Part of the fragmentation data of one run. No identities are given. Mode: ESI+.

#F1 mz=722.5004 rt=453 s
+++ (over 30%): 685.433, 495.261, 607.393, 439.203, 551.324, 496.262 | ++ (10 to 30%): 608.393, 663.448, 664.449, 383.135, 497.258, 552.331, 686.418 | + (up to 10%): 609.402

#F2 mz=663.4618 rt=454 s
+++ (over 30%): 495.266, 551.327, 439.203, 383.141 | ++ (10 to 30%): 552.331, 496.270, 607.395, 440.206, 327.076 | + (up to 10%): 384.145, 608.403, 497.279, 307.104, 441.218

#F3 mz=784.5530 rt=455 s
+++ (over 30%): 122.097 | ++ (10 to 30%): 123.097, 663.446 | + (up to 10%): 607.395, 495.296, 124.090, 551.332, 439.198, 125.109, 608.416, 634.542

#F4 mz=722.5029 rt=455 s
+++ (over 30%): 685.439, 495.266, 551.326, 607.388 | ++ (10 to 30%): 439.201, 552.329, 496.271, 663.449, 664.460 | + (up to 10%): 608.390, 686.437, 383.146, 553.347, 440.206

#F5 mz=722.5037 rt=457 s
+++ (over 30%): 685.436, 495.267 | ++ (10 to 30%): 496.270, 439.207, 607.397, 686.445, 551.328, 608.397, 552.337 | + (up to 10%): 663.458, 609.397, 383.139, 440.202, 664.455

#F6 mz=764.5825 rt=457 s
+++ (over 30%): 102.128 | ++ (10 to 30%): 725.383 | + (up to 10%): 288.183, 551.334, 663.459, 435.271, 496.261, 726.406, 664.448, 608.390, 439.188

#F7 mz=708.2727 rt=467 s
+++ (over 30%): 667.241, 669.236, 668.241 | ++ (10 to 30%): 670.242, 653.214, 317.033, 333.056, 383.085, 433.119 | + (up to 10%): 299.028, 417.122, 687.251, 685.253, 671.222

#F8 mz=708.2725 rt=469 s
+++ (over 30%): 667.239, 669.242, 651.213 | ++ (10 to 30%): 668.238, 653.208, 383.084, 433.123, 595.142, 317.041 | + (up to 10%): 670.228, 671.218, 417.119, 435.126, 315.045

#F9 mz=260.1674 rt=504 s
+++ (over 30%): 260.168, 175.064 | ++ (10 to 30%): 188.072 | + (up to 10%): 186.060, 147.068, 258.150, 130.070, 146.060, 245.128, 174.882, 159.063, 183.118, 213.097, 160.078

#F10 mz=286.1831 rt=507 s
+++ (over 30%): 286.182, 186.055, 175.061 | ++ (10 to 30%): 188.071, 240.230, 174.056 | + (up to 10%): 147.065, 284.348, 146.060, 162.059, 189.079, 202.088, 187.063, 133.052

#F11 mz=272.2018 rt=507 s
+++ (over 30%): 272.204, 270.184, 159.065 | ++ (10 to 30%): 172.076, 184.073, 185.087, 175.066, 186.083 | + (up to 10%): 187.063, 168.081, 160.074, 170.042, 147.071, 148.870

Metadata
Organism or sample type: Pseudomonas aeruginosa
Acquired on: microTOF LC
Extract: ethyl acetate/methanol
Strain: PA14
Genotype: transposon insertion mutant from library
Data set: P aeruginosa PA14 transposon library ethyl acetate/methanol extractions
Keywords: proteomics
Repository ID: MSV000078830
